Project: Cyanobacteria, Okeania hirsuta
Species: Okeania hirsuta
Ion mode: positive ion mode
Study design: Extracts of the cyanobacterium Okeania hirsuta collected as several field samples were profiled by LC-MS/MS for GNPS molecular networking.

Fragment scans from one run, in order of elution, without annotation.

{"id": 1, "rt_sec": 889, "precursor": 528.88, "ions": [[526.595, 37], [511.766, 59], [508.786, 69], [501.317, 63], [493.331, 61], [485.357, 100], [478.834, 98], [470.374, 40], [447.426, 45], [432.141, 58], [428.672, 54], [418.993, 26], [414.999, 46], [375.845, 48], [361.238, 34], [348.102, 48], [340.269, 75], [335.181, 31], [296.019, 57], [281.291, 31], [236.060, 24], [234.119, 32]]}

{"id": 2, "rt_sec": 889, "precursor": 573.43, "ions": [[555.300, 11], [552.990, 2], [346.130, 2], [345.116, 37], [289.105, 4], [272.050, 7], [271.094, 100], [253.099, 4], [240.925, 3], [229.026, 4], [210.992, 3], [198.974, 12]]}

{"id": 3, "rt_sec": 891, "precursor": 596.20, "ions": [[581.442, 3], [579.185, 100], [578.369, 18], [577.555, 7], [568.314, 7], [562.032, 4], [561.118, 88], [557.844, 3], [550.346, 3], [535.450, 3], [517.574, 3], [509.522, 3], [487.388, 5], [483.141, 4], [466.130, 11], [459.231, 6], [424.677, 4], [355.270, 4], [353.095, 27], [335.285, 8], [261.133, 14], [243.168, 14]]}

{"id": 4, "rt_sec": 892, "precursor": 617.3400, "ions": [[600.172, 7], [599.190, 47], [581.157, 8], [558.244, 9], [557.193, 48], [529.160, 11], [515.235, 7], [489.265, 10], [471.171, 2], [461.136, 3], [392.140, 8], [391.039, 68], [373.386, 5], [356.990, 8], [334.682, 14], [333.818, 23], [332.823, 8], [331.894, 4], [318.207, 14], [317.198, 100], [300.375, 9], [281.909, 4]]}

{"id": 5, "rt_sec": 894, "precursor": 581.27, "ions": [[563.861, 4], [563.243, 100], [562.606, 17], [561.442, 3], [545.331, 10], [527.161, 6], [509.287, 3], [489.082, 6], [463.744, 2], [440.908, 3], [425.401, 2], [355.290, 18], [354.072, 9], [353.039, 37], [335.948, 3], [335.205, 4], [262.258, 5], [261.224, 9]]}

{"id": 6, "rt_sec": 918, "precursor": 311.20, "ions": [[293.134, 100], [283.128, 6], [275.233, 20], [265.193, 64], [257.152, 7], [250.999, 3], [247.111, 13], [241.087, 6], [239.156, 3], [229.163, 23], [201.128, 5], [197.026, 4], [187.087, 3], [185.074, 3], [183.009, 7], [175.194, 4], [169.037, 4], [141.077, 7], [137.096, 2], [134.984, 4], [123.121, 3], [109.025, 4]]}

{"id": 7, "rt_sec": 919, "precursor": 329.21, "ions": [[327.018, 10], [326.197, 3], [320.373, 6], [312.324, 5], [311.138, 100], [309.240, 3], [300.797, 5], [293.262, 32], [291.117, 6], [287.165, 6], [283.117, 4], [276.699, 4], [275.103, 46], [273.344, 10], [266.921, 4], [256.746, 3], [252.795, 6], [250.872, 7], [233.228, 8], [118.932, 5], [116.853, 5], [98.974, 4]]}

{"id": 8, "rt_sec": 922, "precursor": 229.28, "ions": [[211.238, 10], [201.166, 37], [186.966, 42], [173.191, 100], [159.130, 35], [150.821, 16], [149.174, 11], [146.977, 72], [145.185, 19], [135.136, 28], [133.109, 24], [131.115, 19], [130.144, 9], [121.081, 38], [119.034, 14], [109.007, 7], [108.021, 9], [106.978, 6], [104.922, 9], [95.012, 15], [93.075, 7], [91.096, 5]]}

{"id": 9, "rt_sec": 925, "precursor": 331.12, "ions": [[322.801, 16], [321.707, 100], [320.254, 8], [317.959, 19], [313.224, 98], [305.209, 38], [303.153, 45], [301.368, 13], [294.247, 67], [293.093, 69], [287.169, 18], [285.102, 25], [277.134, 24], [273.293, 15], [249.056, 21], [247.186, 12], [183.007, 17], [172.222, 8], [168.961, 17], [160.801, 13], [135.153, 10], [109.118, 10]]}

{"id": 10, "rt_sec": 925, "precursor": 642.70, "ions": [[632.932, 19], [625.428, 100], [624.374, 38], [622.657, 21], [622.043, 29], [620.969, 35], [613.054, 22], [585.362, 21], [582.444, 16], [568.447, 35], [550.031, 23], [549.205, 25], [525.069, 15], [487.184, 50], [470.323, 21], [463.475, 19], [397.708, 29], [387.018, 26], [380.805, 25], [379.140, 24], [357.033, 14], [282.852, 15]]}

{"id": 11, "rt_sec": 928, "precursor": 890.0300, "ions": [[873.908, 7], [871.341, 9], [848.574, 12], [839.293, 6], [831.104, 15], [820.376, 10], [817.523, 5], [814.307, 4], [754.308, 11], [689.209, 6], [686.137, 8], [685.442, 17], [661.103, 25], [626.282, 22], [625.410, 100], [619.327, 7], [593.586, 15], [592.369, 18], [576.969, 9], [437.315, 10], [384.393, 4], [343.322, 9]]}

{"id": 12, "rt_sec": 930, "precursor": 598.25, "ions": [[581.435, 7], [580.705, 47], [579.412, 5], [578.094, 7], [566.189, 9], [565.260, 10], [563.237, 100], [561.534, 6], [552.342, 10], [542.875, 6], [539.611, 6], [526.236, 7], [519.308, 7], [499.843, 5], [490.283, 7], [484.509, 43], [461.961, 5], [423.395, 6], [379.222, 5], [354.995, 62], [337.224, 7], [263.183, 15]]}

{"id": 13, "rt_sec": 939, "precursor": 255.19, "ions": [[249.258, 6], [246.130, 18], [240.166, 12], [239.046, 7], [237.789, 69], [236.884, 100], [227.042, 9], [223.143, 13], [208.963, 14], [205.082, 5], [201.053, 28], [198.881, 7], [197.158, 24], [194.145, 6], [184.217, 13], [170.897, 5], [167.191, 5], [162.861, 7], [140.863, 8], [130.138, 28], [126.043, 7], [109.965, 5]]}

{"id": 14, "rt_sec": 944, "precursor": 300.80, "ions": [[292.075, 16], [283.207, 59], [282.269, 100], [255.269, 30], [254.267, 15], [245.033, 16], [242.852, 10], [242.019, 17], [241.211, 15], [229.157, 17], [218.987, 12], [217.268, 14], [214.976, 13], [214.200, 38], [201.005, 18], [200.019, 10], [199.087, 64], [193.016, 15], [186.108, 9], [184.813, 34], [161.111, 9], [156.847, 12]]}

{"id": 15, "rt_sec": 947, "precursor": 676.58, "ions": [[659.677, 8], [658.344, 29], [655.693, 27], [645.581, 11], [644.576, 16], [638.530, 28], [626.168, 11], [597.027, 10], [582.921, 8], [578.268, 8], [567.021, 21], [529.290, 12], [521.225, 12], [515.034, 49], [514.194, 100], [510.735, 14], [501.342, 15], [470.245, 11], [416.203, 31], [364.970, 9], [347.237, 14], [305.268, 7]]}

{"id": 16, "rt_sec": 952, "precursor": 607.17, "ions": [[589.867, 3], [589.142, 100], [571.382, 2], [553.283, 5], [547.195, 3], [526.429, 4], [515.473, 3], [509.147, 2], [455.302, 7], [443.295, 5], [405.115, 6], [381.232, 49], [379.335, 3], [363.271, 3], [361.326, 3], [271.263, 4]]}

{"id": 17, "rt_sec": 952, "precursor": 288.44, "ions": [[270.249, 11], [227.278, 41], [106.041, 100], [87.908, 14]]}

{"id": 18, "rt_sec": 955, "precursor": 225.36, "ions": [[210.070, 32], [207.179, 100], [197.209, 50], [189.173, 64], [183.167, 18], [179.198, 8], [169.105, 25], [153.044, 8], [151.041, 11], [146.867, 10], [137.147, 7], [135.116, 6], [125.153, 10], [122.989, 21], [120.076, 10], [111.129, 30], [109.107, 26], [107.045, 23], [104.913, 20], [98.944, 10], [95.007, 27], [72.893, 6]]}

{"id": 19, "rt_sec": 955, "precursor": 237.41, "ions": [[219.176, 32], [216.997, 5], [214.000, 3], [206.205, 3], [201.213, 100], [192.886, 3], [180.823, 3], [174.993, 14], [174.114, 10], [161.162, 21], [145.012, 14], [136.983, 3], [134.990, 11], [121.132, 4], [114.928, 5], [113.058, 9], [105.104, 11], [84.922, 9]]}

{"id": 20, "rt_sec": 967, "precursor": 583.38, "ions": [[565.819, 5], [565.122, 23], [551.168, 7], [546.902, 5], [537.381, 7], [491.412, 100], [477.016, 7], [438.117, 6], [430.297, 7], [425.351, 14], [399.436, 6], [385.471, 9], [357.079, 23], [356.347, 5], [339.312, 15], [318.978, 4], [291.183, 6], [283.125, 14], [265.107, 12], [249.153, 7], [221.145, 10], [209.208, 10]]}

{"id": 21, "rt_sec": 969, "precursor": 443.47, "ions": [[425.222, 4], [415.324, 4], [414.244, 5], [413.232, 10], [400.375, 38], [399.273, 100]]}

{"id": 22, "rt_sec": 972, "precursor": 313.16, "ions": [[295.107, 100], [277.267, 18], [267.141, 8], [259.229, 23], [249.191, 33], [241.162, 9], [231.145, 35], [204.951, 33], [203.999, 5], [199.036, 4], [195.119, 2], [184.967, 2], [152.881, 3], [151.090, 2], [149.061, 13], [129.063, 2], [90.861, 3]]}

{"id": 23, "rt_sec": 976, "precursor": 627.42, "ions": [[610.391, 3], [609.326, 9], [346.086, 3], [345.079, 45], [329.115, 2], [289.018, 5], [272.111, 6], [270.930, 100], [253.016, 2], [241.053, 3], [198.985, 12]]}

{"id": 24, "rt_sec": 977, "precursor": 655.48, "ions": [[642.583, 15], [638.391, 9], [637.033, 100], [626.546, 7], [617.361, 25], [589.086, 8], [574.388, 10], [570.102, 9], [563.298, 9], [516.534, 7], [504.120, 17], [500.211, 20], [486.583, 9], [484.360, 8], [477.318, 13], [417.326, 7], [399.183, 23], [386.969, 13], [343.141, 13], [295.273, 8], [286.984, 7], [240.205, 14]]}

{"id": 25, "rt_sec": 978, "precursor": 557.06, "ions": [[540.522, 40], [538.607, 72], [524.425, 18], [512.619, 22], [501.289, 29], [496.303, 18], [493.037, 100], [469.411, 20], [464.381, 23], [460.248, 21], [421.402, 25], [395.483, 34], [384.884, 19], [380.261, 40], [375.850, 20], [371.020, 17], [353.281, 27], [299.093, 23], [284.134, 26], [248.917, 23], [198.878, 29], [194.920, 25]]}

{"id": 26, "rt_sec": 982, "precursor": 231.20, "ions": [[222.238, 24], [216.096, 19], [203.061, 24], [189.156, 58], [187.961, 9], [185.065, 15], [175.155, 67], [162.154, 5], [161.175, 100], [151.129, 5], [149.084, 17], [147.129, 18], [137.174, 22], [135.130, 13], [133.141, 10], [121.163, 17], [108.975, 6], [107.031, 25], [95.021, 5], [92.894, 20], [79.021, 5], [76.979, 8]]}

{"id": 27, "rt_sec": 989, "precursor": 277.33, "ions": [[259.144, 49], [241.213, 43], [235.246, 20], [231.194, 16], [221.214, 23], [213.185, 9], [207.213, 17], [195.048, 26], [181.104, 18], [177.019, 15], [175.112, 14], [167.040, 9], [163.047, 40], [161.157, 17], [159.099, 11], [149.072, 100], [147.078, 14], [135.094, 96], [121.028, 47], [106.996, 21], [94.993, 11], [92.977, 15]]}

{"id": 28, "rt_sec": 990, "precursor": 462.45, "ions": [[445.377, 4], [444.257, 26], [430.431, 4], [427.359, 25], [426.312, 100], [419.290, 8], [408.504, 5], [401.211, 5], [165.869, 3]]}

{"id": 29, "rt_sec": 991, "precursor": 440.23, "ions": [[421.975, 100], [408.109, 98], [390.180, 25], [386.219, 7], [372.092, 3], [354.197, 11], [148.043, 3]]}

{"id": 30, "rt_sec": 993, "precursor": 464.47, "ions": [[447.284, 12], [446.276, 83], [432.417, 5], [431.673, 3], [428.365, 26], [427.319, 34], [426.300, 100], [418.755, 3], [411.096, 2], [405.260, 4], [322.103, 2], [307.157, 2], [306.295, 8], [279.206, 6], [262.079, 11], [226.191, 2]]}

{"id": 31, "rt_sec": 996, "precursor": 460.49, "ions": [[443.382, 17], [442.250, 64], [429.395, 14], [428.278, 50], [424.349, 2], [411.312, 29], [410.268, 100], [335.256, 4], [334.262, 27]]}

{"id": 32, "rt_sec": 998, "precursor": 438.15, "ions": [[435.238, 15], [420.334, 100], [409.384, 5], [406.195, 9], [402.135, 32], [401.398, 11], [396.717, 6], [394.887, 8], [370.723, 6], [367.449, 10], [365.752, 16], [364.044, 7], [362.216, 20], [361.415, 11], [345.419, 12], [335.315, 4], [304.967, 15], [277.737, 17], [258.814, 9], [220.040, 7], [212.902, 8], [178.170, 5]]}

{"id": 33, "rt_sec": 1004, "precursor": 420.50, "ions": [[410.826, 24], [403.043, 11], [402.313, 80], [399.845, 9], [389.425, 11], [388.411, 28], [387.790, 25], [384.184, 12], [383.359, 33], [382.405, 100], [381.779, 26], [362.265, 5], [357.301, 5], [355.306, 7], [338.254, 9], [330.266, 15], [318.998, 6], [295.113, 6], [284.016, 8], [232.146, 6], [213.083, 6], [205.973, 11]]}

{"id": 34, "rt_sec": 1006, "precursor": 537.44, "ions": [[519.586, 28], [518.843, 39], [509.444, 7], [502.503, 7], [487.281, 7], [481.368, 27], [468.864, 32], [463.333, 6], [447.355, 8], [446.347, 19], [445.219, 57], [429.400, 13], [401.218, 12], [397.170, 9], [392.871, 11], [376.308, 20], [375.124, 88], [338.925, 9], [333.261, 100], [331.337, 18], [259.084, 87], [185.026, 28]]}

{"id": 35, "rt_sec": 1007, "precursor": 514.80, "ions": [[498.388, 29], [497.529, 84], [496.322, 100], [483.169, 35], [482.029, 55], [479.179, 21], [478.219, 49], [476.421, 22], [468.019, 97], [457.324, 21], [450.262, 30], [446.753, 26], [444.410, 44], [442.502, 19], [441.209, 92], [438.798, 18], [427.420, 24], [418.368, 18], [417.326, 23], [370.236, 42], [352.275, 35], [236.168, 49]]}

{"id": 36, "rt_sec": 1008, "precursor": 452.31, "ions": [[443.226, 15], [435.287, 3], [434.228, 40], [425.355, 6], [417.488, 15], [416.308, 100], [308.120, 6]]}

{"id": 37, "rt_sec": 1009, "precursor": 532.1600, "ions": [[515.472, 12], [514.807, 8], [513.837, 30], [497.162, 100], [495.847, 20], [476.508, 8], [461.388, 18], [459.108, 14], [458.296, 9], [440.248, 10], [423.064, 66], [405.226, 97], [396.418, 8], [387.285, 49], [369.408, 64], [359.266, 6], [353.022, 7], [351.396, 9], [225.183, 7], [197.244, 6], [185.096, 6], [161.161, 10]]}

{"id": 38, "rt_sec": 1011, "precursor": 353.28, "ions": [[335.180, 23], [317.345, 3], [297.168, 3], [279.263, 13], [263.248, 7], [261.160, 100], [245.232, 3], [243.156, 34], [233.273, 2], [187.203, 2], [177.107, 4], [173.149, 5], [163.078, 6], [161.164, 4], [158.982, 3], [149.022, 4], [145.124, 2], [137.093, 2], [135.123, 3], [121.030, 3]]}

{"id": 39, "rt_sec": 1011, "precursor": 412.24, "ions": [[397.189, 7], [394.349, 34], [382.733, 14], [380.417, 20], [376.300, 100], [353.146, 13], [351.994, 11], [350.914, 7], [349.832, 5], [344.305, 12], [323.650, 11], [319.167, 5], [296.357, 20], [286.171, 4], [285.269, 10], [277.272, 30], [261.263, 4], [242.920, 5], [222.274, 9], [203.112, 6], [169.833, 8], [142.986, 8]]}

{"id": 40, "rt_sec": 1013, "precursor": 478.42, "ions": [[461.222, 8], [460.112, 38], [451.372, 5], [450.277, 25], [446.123, 7], [443.338, 15], [442.227, 55], [433.461, 5], [432.289, 17], [425.339, 5], [424.255, 22], [415.365, 24], [414.287, 100], [396.353, 23], [380.257, 6], [364.442, 4], [363.159, 23], [337.328, 4], [333.360, 7], [260.210, 4], [205.081, 4], [204.151, 9]]}

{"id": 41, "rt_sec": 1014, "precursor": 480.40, "ions": [[463.364, 11], [462.240, 19], [453.268, 9], [452.264, 32], [448.455, 10], [445.316, 23], [444.347, 100], [443.667, 38], [442.304, 48], [434.285, 20], [425.416, 6], [424.362, 13], [416.418, 8], [415.284, 21], [414.292, 86], [396.316, 16], [382.263, 5], [365.166, 19], [342.340, 6], [318.229, 5], [279.266, 11], [260.192, 6]]}

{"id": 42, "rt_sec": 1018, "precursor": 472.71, "ions": [[458.214, 12], [456.212, 8], [454.290, 100], [444.376, 22], [441.339, 25], [437.490, 17], [435.522, 15], [426.819, 12], [412.497, 11], [398.991, 16], [397.801, 16], [397.136, 9], [379.932, 13], [351.162, 22], [337.883, 18], [311.308, 8], [306.211, 11], [247.224, 10], [232.857, 9], [217.053, 7], [195.234, 15], [160.124, 9]]}

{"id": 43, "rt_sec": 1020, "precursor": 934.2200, "ions": [[916.450, 82], [915.409, 51], [897.201, 100], [895.485, 35], [891.086, 75], [878.330, 31], [874.370, 26], [859.708, 24], [819.196, 16], [798.695, 50], [797.824, 14], [797.082, 14], [762.305, 45], [740.991, 28], [679.315, 23], [667.824, 14], [659.030, 41], [623.398, 24], [508.447, 30], [495.866, 28], [493.955, 17], [397.430, 17]]}

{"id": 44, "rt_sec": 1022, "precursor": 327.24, "ions": [[311.263, 29], [309.308, 36], [298.854, 15], [293.181, 12], [285.198, 10], [281.317, 42], [270.046, 26], [258.909, 16], [257.204, 12], [252.231, 27], [250.826, 100], [237.860, 18], [234.080, 28], [233.098, 72], [228.028, 14], [215.254, 13], [211.167, 14], [191.224, 16], [174.843, 13], [174.036, 59], [153.065, 12], [147.107, 10]]}

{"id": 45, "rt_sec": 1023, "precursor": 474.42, "ions": [[466.258, 6], [462.327, 8], [459.368, 16], [457.772, 7], [456.382, 100], [455.737, 10], [450.398, 6], [443.380, 14], [442.337, 22], [441.666, 19], [438.086, 7], [432.229, 10], [424.252, 17], [418.890, 7], [398.144, 9], [388.413, 7], [324.172, 10], [290.847, 6], [279.318, 44], [255.260, 7], [236.040, 30], [218.074, 35]]}

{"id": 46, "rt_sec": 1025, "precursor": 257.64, "ions": [[239.259, 7], [235.944, 3], [201.133, 3], [199.215, 3], [174.897, 2], [169.134, 5], [120.961, 2], [103.051, 13], [102.015, 21], [90.072, 4], [89.003, 31], [88.025, 100], [84.992, 4]]}

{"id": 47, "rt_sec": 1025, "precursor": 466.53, "ions": [[448.330, 18], [431.375, 23], [430.318, 100], [428.271, 7], [406.306, 3], [311.270, 4]]}

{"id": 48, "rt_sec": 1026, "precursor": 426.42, "ions": [[409.878, 4], [409.132, 6], [408.236, 22], [403.772, 7], [394.107, 12], [390.201, 100], [384.303, 11], [383.133, 6], [380.273, 12], [370.102, 4], [367.954, 5], [358.433, 32], [327.396, 3], [326.351, 4], [325.695, 4], [280.967, 4], [248.110, 5], [235.052, 8], [224.011, 5], [219.890, 8], [169.930, 4], [164.066, 7]]}

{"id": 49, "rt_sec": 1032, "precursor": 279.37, "ions": [[261.260, 60], [243.232, 43], [223.137, 29], [219.142, 8], [209.154, 32], [204.906, 100], [195.095, 20], [191.215, 11], [187.166, 8], [181.145, 8], [179.102, 12], [177.101, 8], [173.046, 12], [165.018, 15], [161.041, 9], [159.148, 8], [150.967, 18], [148.954, 22], [137.172, 13], [123.039, 22], [108.972, 22], [95.043, 22]]}

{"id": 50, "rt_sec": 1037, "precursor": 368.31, "ions": [[350.130, 53], [296.235, 71], [278.066, 50], [250.171, 76], [188.087, 100], [116.086, 2]]}

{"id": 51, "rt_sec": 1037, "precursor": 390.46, "ions": [[319.272, 17], [318.188, 100], [301.309, 4], [300.183, 24]]}

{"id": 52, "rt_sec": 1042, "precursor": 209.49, "ions": [[194.101, 20], [191.169, 100], [189.218, 9], [181.972, 6], [180.047, 9], [178.978, 18], [172.971, 6], [169.171, 4], [168.180, 9], [167.137, 39], [165.161, 11], [156.185, 15], [154.143, 4], [153.039, 19], [151.912, 7], [140.092, 8], [139.087, 66], [138.182, 13], [134.008, 6], [133.033, 7], [130.947, 25], [124.000, 23]]}

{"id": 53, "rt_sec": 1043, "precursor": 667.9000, "ions": [[650.118, 14], [649.241, 32], [634.923, 13], [627.815, 11], [624.506, 11], [622.530, 7], [596.682, 29], [595.908, 46], [595.090, 69], [580.042, 13], [576.401, 11], [563.267, 27], [557.520, 28], [553.327, 31], [536.567, 8], [524.488, 9], [511.526, 10], [476.724, 10], [412.317, 100], [411.137, 28], [410.062, 18], [379.151, 15]]}

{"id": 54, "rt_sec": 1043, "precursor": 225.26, "ions": [[207.155, 100], [189.215, 17], [183.199, 3], [169.084, 3], [165.014, 10], [155.088, 3], [141.098, 2], [111.113, 2]]}

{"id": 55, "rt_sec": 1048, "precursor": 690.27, "ions": [[659.238, 2], [618.257, 84], [412.198, 100], [340.228, 32]]}

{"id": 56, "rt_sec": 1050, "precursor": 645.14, "ions": [[636.185, 33], [626.127, 49], [614.782, 42], [612.268, 31], [596.565, 29], [571.093, 31], [566.141, 24], [556.873, 42], [522.109, 25], [512.981, 31], [492.554, 38], [487.716, 53], [477.568, 55], [457.336, 34], [421.518, 57], [405.403, 40], [388.906, 56], [385.027, 24], [379.435, 100], [365.233, 43], [357.074, 23], [317.156, 23]]}

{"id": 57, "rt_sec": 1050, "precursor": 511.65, "ions": [[495.569, 38], [494.292, 31], [493.357, 100], [476.043, 10], [475.383, 16], [455.363, 17], [453.211, 50], [440.994, 13], [417.838, 11], [410.964, 14], [387.107, 15], [381.077, 19], [378.370, 11], [356.332, 10], [354.244, 12], [349.668, 22], [339.213, 13], [337.655, 20], [312.898, 11], [301.229, 10], [275.322, 10], [263.898, 11]]}

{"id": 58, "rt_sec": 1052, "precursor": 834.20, "ions": [[816.268, 100], [808.425, 52], [797.048, 14], [778.889, 11], [773.521, 13], [766.024, 18], [738.507, 18], [731.598, 14], [697.427, 8], [683.414, 29], [640.436, 23], [637.918, 19], [578.280, 8], [577.311, 32], [536.279, 11], [508.107, 13], [487.701, 31], [445.355, 8], [412.295, 17], [401.048, 11], [375.693, 8], [283.967, 8]]}

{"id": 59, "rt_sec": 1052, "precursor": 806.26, "ions": [[788.595, 46], [787.711, 60], [749.696, 37], [748.181, 26], [746.167, 100], [744.354, 24], [734.593, 44], [732.580, 36], [724.688, 51], [719.323, 21], [716.335, 18], [690.612, 66], [680.852, 47], [661.699, 40], [579.342, 24], [535.662, 35], [530.284, 24], [522.423, 23], [478.429, 28], [457.525, 21], [308.047, 30], [295.348, 43]]}

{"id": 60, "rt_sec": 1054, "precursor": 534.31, "ions": [[517.261, 59], [515.995, 41], [506.688, 15], [503.296, 11], [502.443, 14], [499.117, 13], [498.372, 12], [492.552, 25], [484.433, 10], [476.316, 100], [474.480, 61], [465.119, 11], [460.346, 11], [428.387, 11], [424.164, 10], [423.423, 29], [407.457, 21], [386.924, 25], [365.135, 36], [222.190, 12], [207.156, 11], [189.157, 12]]}

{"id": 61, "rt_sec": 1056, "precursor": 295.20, "ions": [[280.802, 12], [280.134, 23], [278.950, 4], [277.052, 100], [263.296, 3], [179.146, 3]]}

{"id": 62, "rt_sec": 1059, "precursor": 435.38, "ions": [[404.233, 15], [403.260, 100], [399.295, 5], [367.298, 8], [180.037, 14], [144.057, 17]]}

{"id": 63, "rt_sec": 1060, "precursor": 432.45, "ions": [[416.293, 5], [415.349, 19], [414.263, 100], [412.053, 3], [404.120, 7], [401.163, 3], [400.179, 21], [397.352, 20], [396.281, 72], [389.454, 14], [388.386, 12], [375.226, 11], [352.719, 4], [348.744, 4], [348.044, 14], [338.371, 3], [326.764, 15], [311.669, 15], [267.200, 4], [264.072, 8], [232.016, 4], [226.191, 3]]}
